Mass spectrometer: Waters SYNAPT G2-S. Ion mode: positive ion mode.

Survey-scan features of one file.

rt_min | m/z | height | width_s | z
5.70 | 834.235 | 3.5e2 | 9 | -
5.70 | 760.207 | 3.2e2 | 8 | -
5.70 | 271.165 | 1.8e2 | 27 | -
5.71 | 693.182 | 2.6e2 | 18 | 1
5.73 | 208.171 | 4.0e2 | 10 | -
5.73 | 688.194 | 1.5e2 | 28 | -
5.75 | 236.150 | 2.2e2 | 14 | -
5.75 | 266.035 | 1.8e2 | 15 | -
5.75 | 158.013 | 1.4e2 | 13 | -
5.76 | 125.071 | 2.4e2 | 5 | -
5.76 | 801.248 | 2.0e2 | 5 | -
5.78 | 751.239 | 4.8e2 | 14 | -
5.80 | 612.185 | 1.8e2 | 7 | -
5.80 | 753.235 | 1.6e2 | 8 | -
5.80 | 161.980 | 1.5e2 | 8 | -
5.82 | 171.149 | 3.9e2 | 29 | -
5.82 | 693.172 | 2.6e2 | 10 | -
5.82 | 103.075 | 1.6e2 | 34 | -
5.82 | 375.212 | 1.4e2 | 6 | -
5.83 | 413.265 | 2.8e2 | 4 | -
5.83 | 215.128 | 2.0e2 | 13 | -
5.83 | 312.193 | 1.4e2 | 34 | -
5.85 | 144.029 | 1.8e2 | 16 | -
5.85 | 615.452 | 1.5e2 | 15 | -
5.87 | 184.995 | 2.5e2 | 21 | -
5.87 | 835.246 | 2.0e2 | 12 | -
5.87 | 275.104 | 1.4e2 | 7 | -
5.88 | 175.133 | 2.4e2 | 14 | -
5.92 | 752.235 | 3.8e2 | 6 | -
5.92 | 611.184 | 1.6e2 | 18 | -
5.95 | 298.152 | 2.0e2 | 7 | -
5.95 | 195.121 | 1.8e2 | 16 | -
5.95 | 236.153 | 1.4e2 | 10 | -
5.96 | 610.188 | 2.8e2 | 10 | -
5.96 | 711.211 | 2.7e2 | 25 | -
5.96 | 194.154 | 2.6e2 | 12 | -
5.96 | 188.176 | 2.0e2 | 8 | -
5.96 | 170.134 | 1.4e2 | 9 | -
5.98 | 359.123 | 2.4e2 | 19 | -
5.98 | 182.998 | 1.7e2 | 18 | -
